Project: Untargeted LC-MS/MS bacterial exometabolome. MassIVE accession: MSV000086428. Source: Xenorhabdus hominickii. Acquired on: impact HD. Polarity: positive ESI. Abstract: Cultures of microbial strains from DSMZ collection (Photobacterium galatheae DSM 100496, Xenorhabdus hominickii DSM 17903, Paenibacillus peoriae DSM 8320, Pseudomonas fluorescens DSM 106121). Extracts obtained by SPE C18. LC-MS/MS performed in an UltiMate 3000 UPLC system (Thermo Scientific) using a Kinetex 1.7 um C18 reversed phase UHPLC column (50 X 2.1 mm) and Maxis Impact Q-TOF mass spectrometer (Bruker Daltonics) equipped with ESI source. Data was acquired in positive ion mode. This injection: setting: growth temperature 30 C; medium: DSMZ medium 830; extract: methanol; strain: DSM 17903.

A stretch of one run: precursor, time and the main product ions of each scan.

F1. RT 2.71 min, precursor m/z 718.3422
dominant (20-100%): 245.0545 / 253.1079 / 457.1496 / 586.1979 / 609.3340 / 718.3435
intermediate (5-20%): 102.0104 / 110.0287 / 116.0298 / 213.0621 / 235.0956 / 324.1055 / 342.1165 / 458.1532 / 494.2674 / 610.3377 / 660.8097 / 661.3128

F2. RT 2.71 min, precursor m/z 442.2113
dominant (20-100%): 70.0133 / 83.9957 / 86.0485 / 102.0112 / 110.0287 / 116.0289 / 129.0635 / 140.0344 / 156.0427 / 181.0313 / 199.0443 / 203.0757 / 217.0575 / 226.0950 / 227.0420 / 244.0718 / 245.0558 / 253.1084

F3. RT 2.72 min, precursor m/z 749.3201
dominant (20-100%): 102.0111 / 110.0279 / 116.0291 / 230.0900 / 240.0774 / 245.0549 / 253.1086 / 257.1019 / 282.0898 / 310.0879 / 421.1218 / 439.1398 / 456.1645 / 549.1921 / 567.2025 / 609.3357 / 662.8244 / 663.3294

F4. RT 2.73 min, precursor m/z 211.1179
dominant (20-100%): 70.0128 / 86.0484 / 98.0152 / 114.0497 / 138.0909 / 154.0397 / 183.1197 / 211.1183
intermediate (5-20%): 71.9931 / 119.0194 / 127.0469 / 137.0336 / 153.0321 / 155.0428 / 155.1190 / 166.0904 / 194.0889 / 195.0631

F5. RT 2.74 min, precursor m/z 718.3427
dominant (20-100%): 110.0288 / 245.0546 / 253.1082 / 457.1508 / 586.1973 / 718.3432
intermediate (5-20%): 102.0108 / 116.0297 / 213.0606 / 235.0960 / 490.2601 / 490.7561 / 494.2702 / 547.7783 / 609.3368 / 660.8108 / 661.3102 / 661.8088

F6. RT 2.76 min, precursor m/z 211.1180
dominant (20-100%): 70.0130 / 98.0151 / 114.0496 / 138.0909 / 154.0394 / 183.1199 / 211.1181
intermediate (5-20%): 71.9930 / 86.0485 / 110.0170 / 127.0480 / 153.0319 / 155.1196 / 166.0902 / 167.1222 / 194.0897
minor (0-5%): 139.0944 / 155.0459

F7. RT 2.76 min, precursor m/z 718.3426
dominant (20-100%): 110.0291 / 253.1084 / 718.3428
intermediate (5-20%): 102.0111 / 116.0299 / 217.0567 / 235.0961 / 245.0549 / 372.1759 / 457.1523 / 490.2572 / 490.7619 / 547.7742 / 586.1973 / 609.3367 / 646.8132 / 660.8080 / 661.3123

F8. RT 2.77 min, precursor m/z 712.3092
dominant (20-100%): 101.0271 / 102.0105 / 110.0286 / 116.0298 / 129.0637 / 171.0454 / 199.0447 / 240.0749 / 253.1084 / 310.0854 / 328.0999 / 329.1014 / 456.1654 / 679.3116 / 679.6495
intermediate (5-20%): 245.0547 / 257.1041 / 679.9842

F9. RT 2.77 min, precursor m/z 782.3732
dominant (20-100%): 110.0290 / 724.8412 / 782.3735
intermediate (5-20%): 116.0298 / 235.0965 / 240.0750 / 253.1075 / 323.1197 / 341.1312 / 346.1104 / 470.1821 / 494.3018 / 585.2125 / 609.3354 / 710.8406 / 714.2609 / 725.3404 / 725.8460

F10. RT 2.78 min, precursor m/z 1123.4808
dominant (20-100%): 1073.9934 / 1074.4952 / 1123.4811
intermediate (5-20%): 110.0282 / 204.0612 / 230.0911 / 253.1080 / 274.0725 / 366.1323 / 439.1366 / 494.3067 / 567.2074 / 718.3399 / 718.8426 / 921.3072 / 1065.4679 / 1074.9913 / 1075.5015

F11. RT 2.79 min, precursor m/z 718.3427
dominant (20-100%): 110.0288 / 253.1081 / 457.1506 / 718.3437
intermediate (5-20%): 102.0109 / 116.0295 / 213.0611 / 235.0963 / 245.0549 / 342.1149 / 458.1527 / 586.1962 / 609.3363 / 646.8122 / 647.3155 / 660.8105 / 661.3115 / 699.2874

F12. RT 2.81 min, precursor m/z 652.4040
dominant (20-100%): 244.1068
intermediate (5-20%): 147.0421 / 169.1012 / 197.1020 / 213.1336 / 245.1102 / 310.1971 / 337.0905 / 409.2741 / 440.2440
minor (0-5%): 70.0134 / 86.0479 / 120.0395 / 129.0633 / 185.1343 / 211.1203 / 227.0778 / 441.2497

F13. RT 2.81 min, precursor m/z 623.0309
dominant (20-100%): 477.9843 / 540.0029 / 558.0136 / 623.0320
intermediate (5-20%): 331.9384 / 351.9463 / 393.9611 / 413.9675 / 415.9633 / 455.9808 / 457.9783 / 475.9860 / 541.0052
minor (0-5%): 289.9251

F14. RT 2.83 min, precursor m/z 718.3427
dominant (20-100%): 110.0289 / 116.0292 / 245.0546 / 253.1088 / 457.1515 / 586.1988 / 660.8108 / 718.3434
intermediate (5-20%): 102.0109 / 213.0608 / 235.0959 / 240.0743 / 310.0890 / 342.1169 / 609.3347 / 646.8106 / 661.3116 / 669.8163

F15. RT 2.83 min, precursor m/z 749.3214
dominant (20-100%): 101.0268 / 110.0284 / 116.0306 / 240.0746 / 253.1080 / 257.1048 / 282.0904 / 310.0883 / 421.1253 / 439.1391 / 456.1665 / 549.1918 / 567.2021 / 662.8284 / 663.3249 / 718.3440 / 726.8583 / 727.3626

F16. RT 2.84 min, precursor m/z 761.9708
dominant (20-100%): 110.0288 / 116.0297 / 156.0432 / 235.0948 / 253.1080 / 603.6989 / 681.2944 / 681.6238 / 690.6254 / 690.9531 / 691.2888 / 728.9764 / 729.3093 / 729.6448 / 729.9782 / 761.9709
intermediate (5-20%): 604.1952 / 737.4009

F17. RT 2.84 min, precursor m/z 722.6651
dominant (20-100%): 102.0111 / 110.0287 / 116.0296 / 199.0435 / 240.0750 / 241.0610 / 253.1074 / 257.1048 / 258.0870 / 259.0723 / 310.0874 / 328.0967 / 457.1524 / 458.1555 / 662.8227 / 718.8475 / 719.3430 / 719.8455

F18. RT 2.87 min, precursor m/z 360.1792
dominant (20-100%): 70.0129 / 116.0294 / 120.0405 / 200.0689 / 217.1080 / 227.0932 / 255.0946 / 263.1210 / 273.1042 / 283.0888 / 301.0992
intermediate (5-20%): 128.0645 / 129.0628 / 163.0412 / 185.0778 / 199.0969 / 213.0980 / 241.0759

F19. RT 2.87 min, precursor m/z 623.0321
dominant (20-100%): 477.9843 / 540.0032 / 558.0137 / 623.0320
intermediate (5-20%): 331.9384 / 351.9468 / 393.9608 / 413.9680 / 415.9640 / 455.9793 / 475.9874 / 541.0049
minor (0-5%): 457.9781

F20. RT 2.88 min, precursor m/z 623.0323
dominant (20-100%): 477.9842 / 540.0027 / 558.0148 / 623.0320
intermediate (5-20%): 331.9396 / 351.9470 / 393.9597 / 413.9675 / 415.9642 / 455.9805 / 475.9866 / 541.0057
minor (0-5%): 287.9287 / 289.9272

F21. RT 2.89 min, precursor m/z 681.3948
dominant (20-100%): 70.0126 / 226.0952 / 230.0907 / 243.1117 / 339.1865 / 340.1487 / 425.2427 / 453.2390 / 454.2413 / 538.3308 / 566.3286 / 567.3297 / 681.3968
intermediate (5-20%): 86.0491 / 101.0258 / 211.1188 / 356.1966 / 568.3040

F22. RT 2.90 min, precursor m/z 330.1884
dominant (20-100%): 70.0130 / 128.0687 / 149.0249 / 216.0620 / 229.1302
intermediate (5-20%): 80.9842 / 86.0481 / 104.9900 / 110.0281 / 116.0295 / 118.0457 / 125.0326 / 148.0267 / 157.1012 / 158.0635 / 185.0974 / 213.0975 / 217.0909

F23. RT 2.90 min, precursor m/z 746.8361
dominant (20-100%): 86.0489 / 216.0735 / 217.0562 / 234.0857 / 235.0717 / 265.0396 / 296.1068 / 324.1414 / 367.1869 / 394.0917 / 395.1826 / 437.2301 / 465.1676 / 493.1645 / 508.2707 / 653.3182 / 670.3428 / 671.3418

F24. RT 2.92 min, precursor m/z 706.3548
dominant (20-100%): 86.0489 / 157.0641 / 185.0632 / 216.0731 / 217.0565 / 227.0784 / 228.1096 / 234.0856 / 235.0705 / 314.1188 / 324.1405 / 385.1987 / 413.1937 / 437.2338 / 526.2820 / 653.3159 / 655.3290 / 670.3446

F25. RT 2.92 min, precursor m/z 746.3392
dominant (20-100%): 86.0487 / 216.0734 / 217.0565 / 228.1105 / 234.0851 / 235.0726 / 265.0375 / 296.1062 / 324.1392 / 394.0905 / 395.1822 / 437.2288 / 465.1679 / 493.1665 / 494.1708 / 508.2740 / 670.3441 / 735.3047

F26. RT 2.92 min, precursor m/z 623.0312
dominant (20-100%): 477.9835 / 540.0028 / 558.0146 / 623.0324
intermediate (5-20%): 331.9401 / 393.9620 / 413.9669 / 415.9619 / 455.9801 / 475.9884 / 541.0067
minor (0-5%): 351.9478 / 395.9548 / 457.9758

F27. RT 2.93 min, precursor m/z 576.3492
dominant (20-100%): 110.0290 / 183.1197 / 211.1186 / 223.1311 / 251.1292 / 326.1926 / 576.3477
intermediate (5-20%): 70.0131 / 86.0489 / 116.0297 / 178.1031 / 184.1231 / 212.1214 / 224.1325 / 229.1308 / 252.1294 / 327.1953 / 461.2801

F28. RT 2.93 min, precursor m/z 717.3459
dominant (20-100%): 86.0492 / 157.0627 / 185.0626 / 217.0564 / 227.0786 / 234.0850 / 314.1186 / 385.1977 / 413.1961 / 655.3275 / 717.3500
intermediate (5-20%): 230.0904 / 235.0712 / 296.1058 / 315.1229 / 326.1566 / 526.2831 / 670.3421

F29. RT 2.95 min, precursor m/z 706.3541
dominant (20-100%): 86.0490 / 120.0260 / 157.0633 / 185.0619 / 216.0717 / 217.0573 / 227.0777 / 228.1099 / 234.0854 / 314.1195 / 324.1405 / 347.1814 / 385.1997 / 413.1942 / 437.2323 / 526.2847 / 655.3309 / 670.3436

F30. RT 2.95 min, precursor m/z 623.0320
dominant (20-100%): 477.9836 / 540.0025 / 558.0141 / 623.0314
intermediate (5-20%): 331.9395 / 351.9470 / 393.9597 / 413.9688 / 415.9633 / 455.9798 / 475.9866 / 541.0054
minor (0-5%): 289.9263 / 457.9802

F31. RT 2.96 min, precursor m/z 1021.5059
dominant (20-100%): 230.0905 / 383.1818 / 397.1960 / 496.2762 / 595.3468 / 923.5260 / 924.5283 / 1021.5048
intermediate (5-20%): 201.0970 / 233.1243 / 244.1081 / 284.1033 / 468.2728 / 497.2811 / 625.3263 / 724.3967 / 793.4145 / 906.4957

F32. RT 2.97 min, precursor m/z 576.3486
dominant (20-100%): 70.0138 / 86.0489 / 110.0291 / 116.0291 / 183.1193 / 211.1184 / 223.1318 / 251.1282 / 326.1928 / 327.1973
intermediate (5-20%): 120.0417 / 178.1052 / 184.1217 / 217.0930 / 235.0943 / 252.1348 / 314.1517 / 576.3444

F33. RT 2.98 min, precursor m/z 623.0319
dominant (20-100%): 475.9883 / 477.9825 / 540.0037 / 558.0120 / 623.0320
intermediate (5-20%): 331.9388 / 351.9471 / 393.9605 / 413.9677 / 415.9630 / 455.9819 / 457.9772 / 541.0082
minor (0-5%): 289.9241 / 353.9408 / 395.9571 / 478.9826

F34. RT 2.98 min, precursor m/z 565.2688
dominant (20-100%): 70.0130 / 110.0287 / 120.0400 / 136.0382 / 155.0478 / 217.1073 / 233.1059 / 245.1043 / 261.1035 / 337.2111 / 358.1232 / 365.2054 / 565.2689
intermediate (5-20%): 86.0487 / 218.1141 / 362.1642 / 474.2805 / 502.2727

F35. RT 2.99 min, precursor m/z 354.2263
dominant (20-100%): 70.0129 / 86.0487 / 98.0513 / 167.1229 / 195.1213 / 223.1201
intermediate (5-20%): 84.0316 / 99.0549 / 144.0647 / 168.1251 / 196.1242 / 257.1664 / 354.2263
minor (0-5%): 100.0317 / 110.0295 / 183.1559 / 241.1306 / 258.1694

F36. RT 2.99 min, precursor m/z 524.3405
dominant (20-100%): 169.1017 / 197.1005 / 213.1342 / 310.1964
intermediate (5-20%): 70.0133 / 86.0489 / 110.0286 / 116.0293 / 120.0393 / 129.0650 / 170.1054 / 183.1214 / 185.1366 / 198.1024 / 214.1372 / 215.1130 / 312.1767 / 313.1783

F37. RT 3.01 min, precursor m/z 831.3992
dominant (20-100%): 197.1021 / 226.0937 / 325.1725 / 438.2628 / 468.2417 / 567.3116 / 581.3301 / 680.4035 / 718.3446 / 779.4753 / 781.8690 / 782.4103 / 782.9114 / 783.4182 / 785.3472 / 786.3549 / 828.4300 / 831.4016

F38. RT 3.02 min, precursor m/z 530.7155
dominant (20-100%): 70.0130 / 376.1427 / 425.1790 / 425.6811 / 432.1888 / 432.6870 / 481.1790 / 481.6804 / 481.7244 / 482.2249 / 530.7153
intermediate (5-20%): 72.0295 / 86.0479 / 129.0634 / 381.6597 / 382.1618 / 433.1898 / 482.7254

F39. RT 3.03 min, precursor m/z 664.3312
dominant (20-100%): 134.0337 / 206.1030 / 234.0991 / 247.1339 / 275.1293 / 390.2034 / 391.2073 / 408.1776 / 521.2690 / 549.2686 / 664.3333
intermediate (5-20%): 70.0143 / 226.0969 / 248.1376 / 261.1150 / 374.2115 / 402.2049 / 522.2695

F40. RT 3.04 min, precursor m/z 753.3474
dominant (20-100%): 148.0250 / 259.0716 / 325.1369 / 339.1894 / 353.1334 / 438.2630 / 468.2393 / 482.1812 / 567.3113 / 580.1639 / 629.2422 / 630.2431 / 680.3999 / 681.4030 / 727.2213 / 728.2263
intermediate (5-20%): 277.0823 / 581.3289

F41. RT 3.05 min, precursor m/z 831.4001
dominant (20-100%): 70.0132 / 86.0482 / 197.1023 / 226.0929 / 230.0905 / 244.1106 / 325.1772 / 605.2490 / 680.4003 / 690.3524 / 718.3472 / 719.3439 / 782.4105 / 782.9175 / 785.3462 / 828.4406 / 829.4153 / 831.4037

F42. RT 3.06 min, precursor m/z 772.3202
dominant (20-100%): 86.0484 / 229.1304 / 244.1079 / 673.7959 / 674.2974 / 680.3989 / 722.7897 / 723.3328 / 723.8318 / 724.3350 / 726.3356 / 772.3225
intermediate (5-20%): 215.1162 / 226.0963 / 230.0896 / 515.2521 / 681.4020 / 765.1657

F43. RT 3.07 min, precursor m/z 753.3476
dominant (20-100%): 148.0247 / 226.0933 / 259.0726 / 277.0850 / 325.1374 / 353.1340 / 468.2387 / 482.1825 / 552.3088 / 567.3140 / 580.1635 / 581.3282 / 629.2411 / 630.2445 / 680.4012 / 681.4041 / 727.2215 / 728.2219

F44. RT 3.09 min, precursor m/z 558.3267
dominant (20-100%): 70.0123 / 86.0483 / 263.1204 / 264.1225 / 360.1800 / 361.1844
intermediate (5-20%): 72.0303 / 110.0289 / 116.0286 / 120.0402 / 129.0635 / 155.0461 / 171.1192 / 195.0851 / 199.1165 / 213.0961 / 226.0962 / 243.0620

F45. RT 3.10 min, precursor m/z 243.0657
dominant (20-100%): 98.9309 / 116.9451 / 145.0399 / 170.0404 / 172.0559 / 198.0391 / 216.0507 / 243.0654
intermediate (5-20%): 103.0107 / 118.0227 / 130.0278 / 134.9596 / 152.9723 / 157.0306 / 173.0588 / 190.0668 / 200.0545 / 217.0575

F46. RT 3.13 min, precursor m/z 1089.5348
dominant (20-100%): 682.3469 / 1089.5360
intermediate (5-20%): 318.1129 / 337.2090 / 365.2054 / 683.3447 / 744.4143 / 772.4041 / 773.4086 / 829.4083
minor (0-5%): 233.1058 / 261.1015 / 284.1038 / 338.2098 / 428.2073 / 528.2680 / 681.3564 / 984.4859

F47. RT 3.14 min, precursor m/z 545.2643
dominant (20-100%): 213.0625 / 318.1148 / 337.2081
intermediate (5-20%): 70.0127 / 116.0296 / 120.0408 / 129.0627 / 136.0389 / 155.0474 / 183.1195 / 221.0520 / 252.1127 / 261.1038 / 300.1030 / 317.1281 / 319.1190 / 365.2059 / 408.1785

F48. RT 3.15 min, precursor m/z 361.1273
dominant (20-100%): 200.0663 / 255.0913 / 273.1037 / 274.1067 / 283.0895 / 301.1021
intermediate (5-20%): 104.9910 / 163.0411 / 199.0571 / 199.0951 / 213.0770 / 214.0833 / 227.0938 / 228.0639 / 241.0745 / 256.0937 / 271.0905 / 333.1310

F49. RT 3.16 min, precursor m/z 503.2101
dominant (20-100%): 70.0128 / 120.0419 / 136.0374 / 155.0478 / 183.0618 / 183.1189 / 184.0462 / 229.0730 / 230.0897
intermediate (5-20%): 110.0279 / 156.0500 / 213.0627 / 217.1072 / 231.0921 / 233.1054 / 245.1062 / 252.1147 / 337.2090

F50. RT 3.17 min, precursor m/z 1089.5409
dominant (20-100%): 365.2079 / 682.3455 / 1089.5421
intermediate (5-20%): 261.1020 / 317.1303 / 318.1148 / 337.2112 / 681.3586 / 683.3489 / 744.4109 / 772.4075 / 773.4075 / 984.4924
minor (0-5%): 230.0900 / 408.1801 / 528.2805 / 562.2623 / 829.4178

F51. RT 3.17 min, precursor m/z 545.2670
dominant (20-100%): 70.0133 / 213.0613 / 300.1016 / 317.1314 / 318.1145 / 337.2068
intermediate (5-20%): 116.0285 / 129.0648 / 155.0462 / 183.1201 / 203.0375 / 212.0789 / 220.0679 / 233.1056 / 261.1006 / 319.1183 / 365.2091 / 399.1934

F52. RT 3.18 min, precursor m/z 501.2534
dominant (20-100%): 155.0484 / 213.0615 / 230.0898 / 337.2087
intermediate (5-20%): 70.0131 / 116.0286 / 133.0223 / 136.0391 / 183.1192 / 217.1074 / 229.0719 / 231.0928 / 233.1077 / 245.1070 / 252.1136 / 261.1031 / 365.2080 / 408.1818

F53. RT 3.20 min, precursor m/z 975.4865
dominant (20-100%): 326.1918 / 509.1941 / 600.3485 / 622.2832 / 650.2786 / 651.2823 / 860.4182 / 975.4905
intermediate (5-20%): 134.0320 / 211.1165 / 247.1322 / 275.1306 / 428.2073 / 485.2793 / 503.2180 / 510.1991 / 623.2861 / 861.4281

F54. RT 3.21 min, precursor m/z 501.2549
dominant (20-100%): 70.0134 / 155.0486 / 213.0599 / 230.0898 / 337.2118 / 365.2056
intermediate (5-20%): 116.0295 / 136.0372 / 183.1183 / 217.1086 / 231.0925 / 233.1046 / 240.1478 / 245.1059 / 252.1140 / 261.1051 / 399.1958 / 408.1877

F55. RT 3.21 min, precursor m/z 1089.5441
dominant (20-100%): 682.3456 / 1089.5416
intermediate (5-20%): 230.0898 / 317.1315 / 318.1170 / 337.2065 / 365.2036 / 681.3562 / 683.3448 / 772.4073 / 773.4112
minor (0-5%): 233.1066 / 261.1004 / 428.2020 / 512.2795 / 527.2766 / 744.4214 / 829.4137

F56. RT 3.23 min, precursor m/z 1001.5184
dominant (20-100%): 365.2072 / 594.3226 / 1001.5184
intermediate (5-20%): 230.0906 / 261.1019 / 337.2104 / 366.2083 / 595.3278 / 741.4015 / 744.4091 / 772.4067 / 773.4115
minor (0-5%): 136.0376 / 215.1116 / 231.0952 / 233.1033 / 505.2387 / 745.4123

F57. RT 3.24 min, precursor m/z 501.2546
dominant (20-100%): 70.0125 / 155.0486 / 183.1200 / 185.0622 / 213.0616 / 230.0878 / 337.2106
intermediate (5-20%): 86.0493 / 110.0305 / 120.0418 / 129.0643 / 171.0457 / 217.1101 / 229.1324 / 233.1093 / 245.1050 / 261.1033 / 365.2014

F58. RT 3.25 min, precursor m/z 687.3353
dominant (20-100%): 213.0969 / 229.1313
intermediate (5-20%): 70.0136 / 116.0299 / 183.1207 / 185.0634 / 211.1180 / 212.0768 / 214.1005 / 217.0563 / 230.1345 / 288.1020 / 428.2057 / 440.2450 / 441.2459 / 534.2155 / 633.8536 / 647.3015

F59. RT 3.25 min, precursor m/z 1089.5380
dominant (20-100%): 682.3453 / 1089.5398
intermediate (5-20%): 86.0490 / 230.0884 / 261.1035 / 318.1168 / 341.1709 / 365.2094 / 366.2115 / 428.2067 / 527.2785 / 681.3571 / 683.3346 / 772.4077
minor (0-5%): 120.0275 / 337.2130 / 744.4022 / 852.4992

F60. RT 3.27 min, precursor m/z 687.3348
dominant (20-100%): 213.0978 / 229.1312
intermediate (5-20%): 183.1195 / 211.1179 / 212.0776 / 214.1005 / 217.0564 / 428.2052 / 633.8557 / 634.3637
minor (0-5%): 70.0127 / 86.0487 / 116.0286 / 120.0410 / 189.0572 / 312.1753 / 440.2428 / 634.8596

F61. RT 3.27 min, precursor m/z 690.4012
dominant (20-100%): 213.0975 / 229.1307
intermediate (5-20%): 70.0126 / 116.0288 / 183.1194 / 211.1193 / 214.1010 / 217.0560 / 312.1767 / 633.8577 / 634.3605 / 634.8608 / 690.4057
minor (0-5%): 86.0485 / 120.0401 / 428.2074 / 440.2447 / 534.2162

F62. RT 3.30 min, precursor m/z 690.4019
dominant (20-100%): 213.0976
intermediate (5-20%): 116.0291 / 183.1193 / 197.0995 / 211.1188 / 214.1010 / 229.1312 / 312.1744 / 633.8584 / 634.3613 / 634.8582 / 690.4033
minor (0-5%): 70.0128 / 86.0492 / 230.1323 / 308.1792 / 331.1474 / 428.2085

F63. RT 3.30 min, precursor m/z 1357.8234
dominant (20-100%): 751.4399 / 1145.7067 / 1146.7057 / 1357.8209
intermediate (5-20%): 213.0971 / 395.2539 / 607.3784 / 638.3526 / 752.4411 / 947.5613 / 1046.6307 / 1047.6333 / 1147.7032 / 1148.7090
minor (0-5%): 230.0899 / 650.3848 / 733.4300 / 1032.6091

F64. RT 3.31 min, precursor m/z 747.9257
dominant (20-100%): 213.0978 / 633.8576
intermediate (5-20%): 116.0290 / 200.1126 / 214.1008 / 228.1093 / 229.1319 / 312.1751 / 634.3596 / 634.8637
minor (0-5%): 120.0409 / 183.1215 / 197.1035 / 215.1103 / 244.1078 / 342.1582 / 478.2619 / 635.3684

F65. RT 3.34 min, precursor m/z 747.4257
dominant (20-100%): 213.0976 / 633.8593
intermediate (5-20%): 70.0129 / 86.0482 / 200.1127 / 214.1012 / 228.1115 / 229.1317 / 230.0918 / 341.1697 / 634.3618 / 634.8575
minor (0-5%): 116.0301 / 197.1025 / 217.1087 / 244.1072 / 312.1750 / 527.8000

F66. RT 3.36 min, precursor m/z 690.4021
dominant (20-100%): 213.0975
intermediate (5-20%): 70.0131 / 116.0295 / 183.1191 / 211.1177 / 214.1009 / 229.1291 / 312.1749 / 428.2052 / 633.8582 / 634.3583 / 634.8625 / 690.4041
minor (0-5%): 86.0479 / 244.1061 / 527.7932 / 635.3630 / 638.3572

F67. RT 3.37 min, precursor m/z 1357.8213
dominant (20-100%): 360.1815 / 751.4355 / 1145.7034 / 1146.7101 / 1147.7148 / 1357.8259
intermediate (5-20%): 186.0483 / 204.0587 / 263.1180 / 274.0732 / 361.1809 / 366.1290 / 495.1765 / 607.3846 / 650.3851 / 752.4378 / 1046.6293 / 1047.6383

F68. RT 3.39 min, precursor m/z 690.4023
dominant (20-100%): 213.0974 / 633.8585 / 634.3625
intermediate (5-20%): 70.0133 / 116.0281 / 183.1196 / 211.1179 / 212.1200 / 214.0997 / 229.1299 / 244.1083 / 331.1494 / 428.2069 / 429.2047 / 634.8596
minor (0-5%): 215.1118 / 638.3526 / 690.4009

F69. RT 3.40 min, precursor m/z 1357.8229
dominant (20-100%): 360.1795 / 361.1810 / 1046.6373 / 1145.7047 / 1146.7083 / 1147.7053 / 1357.8221
intermediate (5-20%): 204.0583 / 230.0920 / 263.1176 / 274.0693 / 607.3788 / 638.3488 / 653.3630 / 657.2340 / 751.4382 / 947.5626 / 1148.7080

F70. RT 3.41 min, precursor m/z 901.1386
dominant (20-100%): 186.0478 / 204.0586 / 213.0971 / 274.0720 / 360.1796 / 361.1810
intermediate (5-20%): 116.0295 / 126.0159 / 215.1116 / 229.1313 / 263.1190 / 292.0844 / 296.1780 / 366.1260 / 440.2398 / 495.1776 / 527.2787 / 653.3595

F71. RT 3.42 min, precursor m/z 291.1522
dominant (20-100%): 132.0429 / 178.0556
intermediate (5-20%): 84.0326 / 86.0483 / 105.0260 / 110.0279 / 117.0160 / 119.0318 / 120.0394 / 130.0265 / 133.0460 / 144.0076 / 179.0600 / 188.9432
minor (0-5%): 79.0073 / 91.0068 / 136.0381 / 217.0843

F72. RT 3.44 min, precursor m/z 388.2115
dominant (20-100%): 132.0431 / 188.1141 / 245.1428 / 275.1194
intermediate (5-20%): 70.0130 / 105.0270 / 116.0277 / 120.0408 / 129.0639 / 130.0303 / 146.0611 / 184.0456 / 189.1159 / 276.1269
minor (0-5%): 129.0334 / 189.0729 / 229.0704 / 388.2127

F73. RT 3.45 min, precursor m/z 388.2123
dominant (20-100%): 116.0296 / 132.0425 / 188.1141 / 245.1424 / 275.1205
intermediate (5-20%): 105.0275 / 110.0294 / 120.0406 / 129.0293 / 130.0278 / 133.0459 / 146.0600 / 148.9891 / 184.0465 / 189.1175 / 246.1455 / 273.1391 / 276.1261

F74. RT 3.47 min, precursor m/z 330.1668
dominant (20-100%): 104.9898 / 149.0250 / 199.0795
intermediate (5-20%): 86.0495 / 150.0257 / 158.0500 / 171.0617 / 171.0810 / 188.1134 / 217.0694 / 218.0718
minor (0-5%): 98.9313 / 138.0164 / 140.0338 / 156.0433 / 168.0338 / 245.0482 / 283.0837
